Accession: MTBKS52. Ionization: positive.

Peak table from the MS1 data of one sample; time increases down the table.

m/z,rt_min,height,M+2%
519.457,16.82,1.9e1,-
587.543,16.83,3.3e1,-
512.524,16.83,2.8e1,-
583.605,16.83,2.5e1,-
653.680,16.83,2.4e1,-
667.597,16.83,2.2e1,-
651.671,16.83,2.1e1,-
542.570,16.83,1.9e1,-
407.340,16.83,1.7e1,-
707.501,16.83,1.7e1,-
493.459,16.83,1.3e1,-
384.351,16.83,9.1e0,-
158.970,16.83,9.1e0,-
548.517,16.84,3.7e1,-
540.560,16.84,3.4e1,-
652.666,16.84,3.3e1,-
392.295,16.84,2.7e1,-
733.586,16.84,2.0e1,-
640.586,16.84,2.0e1,-
556.465,16.84,1.5e1,-
136.025,16.84,1.3e1,-
630.607,16.84,4.7e1,-
575.534,16.84,4.3e1,-
579.565,16.84,4.1e1,-
543.133,16.84,4.0e1,-
609.614,16.84,3.4e1,-
603.567,16.84,3.3e1,-
519.149,16.84,3.2e1,-
557.093,16.84,3.0e1,-
659.608,16.84,2.7e1,-
559.510,16.84,2.2e1,-
712.663,16.84,2.0e1,-
685.447,16.84,1.8e1,-
795.536,16.84,1.6e1,-
683.633,16.84,1.4e1,-
724.682,16.84,1.2e1,-
693.491,16.84,1.1e1,-
610.627,16.85,4.6e1,-
182.193,16.85,4.4e1,-
581.582,16.85,4.1e1,-
217.106,16.85,2.6e1,-
564.206,16.85,2.6e1,-
443.344,16.85,2.4e1,-
559.108,16.85,2.0e1,-
506.487,16.85,1.6e1,-
250.188,16.85,1.3e1,-
534.511,16.86,3.2e1,-
629.575,16.86,2.6e1,-
399.316,16.86,2.5e1,-
327.262,16.86,1.8e1,-
526.437,16.86,1.3e1,-
149.933,16.86,1.0e1,-
170.105,16.86,1.0e1,-
690.691,16.87,3.7e1,-
385.298,16.87,3.1e1,-
112.089,16.87,2.3e1,-
657.597,16.87,2.3e1,-
658.498,16.87,1.5e1,-
593.582,16.88,5.0e1,-
664.666,16.88,4.7e1,-
595.594,16.88,3.9e1,-
414.275,16.88,3.7e1,-
510.511,16.88,2.6e1,-
763.552,16.88,2.2e1,-
558.509,16.88,2.1e1,-
525.518,16.88,2.0e1,-
509.498,16.88,1.5e1,-
124.089,16.88,1.1e1,-
564.550,16.89,4.8e1,-
666.683,16.89,3.7e1,-
562.535,16.89,3.6e1,-
313.241,16.89,3.3e1,-
560.520,16.89,3.2e1,-
523.498,16.89,2.8e1,-
596.614,16.90,5.0e1,-
648.639,16.90,4.6e1,-
652.672,16.90,3.6e1,-
692.709,16.90,3.4e1,-
546.509,16.90,2.9e1,-
559.503,16.90,2.8e1,-
686.662,16.90,2.4e1,-
598.526,16.90,2.1e1,-
355.295,16.90,1.8e1,-
527.431,16.90,1.7e1,-
717.705,16.90,1.6e1,-
538.541,16.90,4.2e1,-
565.541,16.90,3.9e1,-
635.628,16.90,3.6e1,-
628.572,16.90,3.2e1,-
586.528,16.90,2.9e1,-
614.565,16.90,2.5e1,-
702.686,16.91,3.7e1,-
399.320,16.91,2.6e1,-
597.503,16.91,1.7e1,-
736.745,16.91,1.5e1,-
703.548,16.91,1.4e1,-
549.521,16.92,2.8e1,-
102.094,16.92,2.0e1,-
500.507,16.92,1.4e1,-
616.576,16.93,5.2e1,-
674.651,16.93,3.7e1,-
567.567,16.93,3.5e1,-
563.526,16.93,3.4e1,-
623.633,16.93,3.1e1,-
583.603,16.93,2.9e1,-
576.552,16.94,4.4e1,-
664.675,16.94,4.1e1,-
686.648,16.94,3.9e1,-
617.582,16.94,3.7e1,-
603.556,16.94,3.6e1,-
631.602,16.94,3.5e1,-
668.621,16.94,3.4e1,-
524.519,16.94,3.2e1,-
685.430,16.94,2.4e1,-
170.100,16.94,1.6e1,-
261.147,16.94,1.4e1,-
479.429,16.94,1.1e1,-
610.634,16.95,4.7e1,-
357.266,16.95,4.7e1,-
536.518,16.95,3.8e1,-
651.646,16.95,3.8e1,-
562.542,16.95,3.8e1,-
642.593,16.95,3.8e1,-
645.600,16.95,3.0e1,-
615.560,16.95,2.9e1,-
512.520,16.95,2.6e1,-
507.469,16.95,1.7e1,-
769.495,16.95,4.1e1,-
554.571,16.95,3.9e1,-
588.550,16.95,3.7e1,-
574.537,16.95,3.5e1,-
445.323,16.95,3.4e1,-
443.342,16.95,2.8e1,-
573.504,16.95,2.4e1,-
521.487,16.95,2.2e1,-
708.518,16.95,1.9e1,-
526.420,16.95,1.7e1,-
605.575,16.96,4.8e1,-
632.605,16.96,4.4e1,-
621.602,16.96,3.8e1,-
585.507,16.96,3.1e1,-
627.569,16.96,2.6e1,-
523.498,16.96,1.7e1,-
625.667,16.96,1.6e1,-
716.698,16.97,2.1e1,-
493.450,16.97,1.5e1,-
931.502,16.98,2.3e1,-
484.489,16.98,1.5e1,-
669.608,16.99,2.2e1,-
226.188,17.00,4.3e1,-
969.642,17.00,3.9e1,-
598.640,17.00,1.5e1,-
303.312,17.01,4.5e1,-
251.188,17.01,3.7e1,-
339.888,17.01,3.4e1,-
240.238,17.01,2.2e1,-
703.559,17.01,2.0e1,-
1274.936,17.01,4.6e1,-
175.151,17.01,2.0e1,-
567.443,17.01,1.0e1,-
360.326,17.02,4.2e1,-
609.616,17.02,3.8e1,-
649.659,17.02,3.4e1,-
586.525,17.02,3.1e1,-
663.483,17.02,2.5e1,-
182.196,17.03,5.2e1,-
574.531,17.03,4.3e1,-
672.634,17.03,4.0e1,-
910.489,17.03,3.7e1,-
659.642,17.03,3.4e1,-
571.484,17.03,2.9e1,-
661.644,17.03,2.7e1,-
313.243,17.03,2.7e1,-
705.721,17.03,2.5e1,-
998.645,17.03,2.5e1,-
565.551,17.04,5.1e1,-
658.633,17.04,3.7e1,-
916.487,17.04,3.3e1,-
651.665,17.04,3.3e1,-
1024.672,17.04,3.1e1,-
665.678,17.04,2.9e1,-
927.503,17.04,2.8e1,-
443.348,17.04,2.5e1,-
619.437,17.04,2.4e1,-
983.645,17.04,1.6e1,-
550.547,17.05,5.1e1,-
593.584,17.05,4.9e1,-
616.576,17.05,4.5e1,-
567.428,17.05,3.8e1,-
526.544,17.05,3.6e1,-
643.595,17.05,3.0e1,-
598.630,17.05,2.7e1,-
909.476,17.05,2.6e1,-
597.619,17.05,2.3e1,-
569.598,17.05,2.0e1,-
701.678,17.05,1.6e1,-
366.335,17.05,1.3e1,-
637.654,17.06,3.9e1,-
357.272,17.06,3.7e1,-
949.515,17.06,3.0e1,-
393.315,17.06,2.6e1,-
950.540,17.06,2.6e1,-
775.553,17.06,2.1e1,-
1044.575,17.06,1.9e1,-
466.431,17.06,1.5e1,-
550.535,17.06,4.8e1,-
401.289,17.06,4.4e1,-
560.528,17.06,3.7e1,-
612.542,17.06,3.5e1,-
599.540,17.06,3.5e1,-
631.596,17.06,3.4e1,-
523.503,17.06,3.1e1,-
598.527,17.06,3.0e1,-
1007.571,17.06,2.9e1,-
533.479,17.06,2.7e1,-
792.603,17.06,2.4e1,-
525.530,17.06,2.0e1,-
335.277,17.06,2.0e1,-
478.439,17.06,1.9e1,-
261.136,17.06,1.9e1,-
617.585,17.07,4.3e1,-
649.640,17.07,3.9e1,-
645.612,17.07,3.7e1,-
600.550,17.07,3.4e1,-
848.514,17.07,3.4e1,-
391.294,17.07,3.3e1,-
406.336,17.07,3.2e1,-
1066.582,17.07,2.9e1,-
512.526,17.07,2.7e1,-
547.500,17.07,2.7e1,-
730.716,17.07,2.6e1,-
700.670,17.07,2.5e1,-
867.446,17.07,2.4e1,-
911.500,17.07,2.3e1,-
414.272,17.07,2.0e1,-
522.504,17.08,3.7e1,-
869.444,17.08,3.4e1,-
217.110,17.08,3.3e1,-
525.517,17.08,3.0e1,-
827.403,17.08,2.8e1,-
556.593,17.08,2.7e1,-
887.460,17.08,2.6e1,-
653.574,17.08,2.1e1,-
477.416,17.08,1.6e1,-
562.533,17.09,5.1e1,-
563.527,17.09,4.6e1,-
647.629,17.09,4.3e1,-
575.531,17.09,3.7e1,-
626.561,17.09,2.9e1,-
897.474,17.09,2.7e1,-
129.989,17.09,1.4e1,-
331.216,17.09,1.4e1,-
413.277,17.10,5.2e1,-
579.565,17.10,4.8e1,-
674.659,17.10,4.8e1,-
680.697,17.10,4.1e1,-
146.986,17.10,4.1e1,-
534.499,17.10,4.1e1,-
670.630,17.10,3.5e1,-
445.321,17.10,3.3e1,-
573.517,17.10,3.3e1,-
699.632,17.10,3.2e1,-
641.579,17.10,2.7e1,-
532.490,17.10,2.3e1,-
533.490,17.10,2.2e1,-
507.468,17.10,1.8e1,-
629.577,17.11,4.2e1,-
700.655,17.11,4.2e1,-
888.511,17.11,4.2e1,-
663.666,17.11,4.1e1,-
567.572,17.11,3.9e1,-
443.341,17.11,3.5e1,-
537.519,17.11,3.3e1,-
273.173,17.11,2.5e1,-
637.636,17.12,5.0e1,-
588.547,17.12,4.4e1,-
617.572,17.12,4.3e1,-
656.619,17.12,3.7e1,-
553.553,17.12,3.6e1,-
686.661,17.12,3.5e1,-
539.541,17.12,3.3e1,-
445.327,17.12,3.2e1,-
509.482,17.12,2.2e1,-
633.619,17.12,4.4e1,-
957.569,17.12,3.9e1,-
716.697,17.12,3.0e1,-
473.352,17.12,2.9e1,-
746.749,17.12,2.5e1,-
559.497,17.12,1.9e1,-
707.493,17.12,1.9e1,-
495.470,17.12,1.7e1,-
642.597,17.13,3.8e1,-
539.524,17.13,3.2e1,-
368.391,17.13,2.5e1,-
528.428,17.13,2.1e1,-
524.517,17.14,4.9e1,-
341.275,17.14,2.4e1,-
543.458,17.14,1.9e1,-
907.473,17.14,1.8e1,-
556.459,17.14,1.6e1,-
628.580,17.15,4.5e1,-
681.487,17.15,4.2e1,-
601.543,17.15,3.9e1,-
429.317,17.15,3.5e1,-
698.667,17.15,2.5e1,-
701.413,17.16,5.1e1,-
522.512,17.16,4.4e1,-
737.540,17.16,3.3e1,-
570.600,17.16,3.2e1,-
385.302,17.16,3.1e1,-
112.091,17.16,2.8e1,-
102.091,17.16,2.7e1,-
774.552,17.16,2.7e1,-
484.397,17.16,2.6e1,-
136.028,17.16,1.5e1,-
124.090,17.16,9.9e0,-
707.508,17.17,2.4e1,-
699.653,17.17,2.1e1,-
331.215,17.17,1.9e1,-
701.423,17.17,5.1e1,-
644.606,17.17,5.0e1,-
549.515,17.17,4.6e1,-
561.517,17.17,3.7e1,-
587.523,17.17,3.4e1,-
1348.901,17.17,2.5e1,-
719.572,17.17,2.0e1,-
124.094,17.17,1.8e1,-
677.505,17.17,1.2e1,-
676.685,17.18,5.2e1,-
525.522,17.18,2.9e1,-
627.561,17.18,2.3e1,-
519.470,17.18,2.2e1,-
422.348,17.18,2.0e1,-
366.325,17.18,1.5e1,-
749.544,17.19,4.2e1,-
672.641,17.19,4.2e1,-
399.317,17.19,3.5e1,-
526.440,17.19,2.8e1,-
790.577,17.19,1.9e1,-
583.498,17.19,1.8e1,-
887.487,17.19,1.5e1,-
593.584,17.20,5.2e1,-
649.644,17.20,4.8e1,-
674.659,17.20,4.7e1,-
563.540,17.20,4.2e1,-
629.574,17.20,3.7e1,-
661.636,17.20,3.4e1,-
571.491,17.20,3.1e1,-
539.533,17.20,2.7e1,-
685.200,17.20,1.9e1,-
103.959,17.21,2.2e1,-
484.397,17.21,2.1e1,-
526.538,17.22,4.8e1,-
441.311,17.22,4.3e1,-
357.267,17.22,4.2e1,-
645.603,17.22,3.6e1,-
629.559,17.22,3.6e1,-
684.217,17.22,3.2e1,-
663.668,17.22,3.2e1,-
697.627,17.22,3.2e1,-
611.638,17.22,3.0e1,-
673.644,17.22,2.8e1,-
573.513,17.22,2.6e1,-
565.552,17.23,5.2e1,-
419.322,17.23,4.2e1,-
441.305,17.23,3.9e1,-
443.333,17.23,3.7e1,-
575.523,17.23,3.5e1,-
421.340,17.23,2.9e1,-
617.586,17.23,4.5e1,-
688.684,17.23,4.5e1,-
583.603,17.23,3.7e1,-
665.487,17.23,2.2e1,-
867.454,17.23,1.2e1,-
652.672,17.24,4.8e1,-
631.596,17.24,4.8e1,-
522.497,17.24,3.7e1,-
693.700,17.24,2.3e1,-
758.734,17.24,2.3e1,-
555.575,17.24,2.0e1,-
615.560,17.25,4.2e1,-
510.507,17.25,3.7e1,-
487.365,17.25,3.4e1,-
643.596,17.25,3.1e1,-
641.574,17.25,3.0e1,-
556.588,17.25,3.0e1,-
612.652,17.25,2.9e1,-
537.516,17.25,2.7e1,-
733.556,17.25,2.2e1,-
682.636,17.26,4.5e1,-
589.544,17.26,4.2e1,-
669.613,17.26,3.5e1,-
508.496,17.26,3.1e1,-
685.215,17.26,3.0e1,-
571.484,17.26,3.0e1,-
955.646,17.26,2.8e1,-
619.456,17.26,1.8e1,-
562.539,17.27,5.2e1,-
595.597,17.27,4.7e1,-
522.508,17.27,4.6e1,-
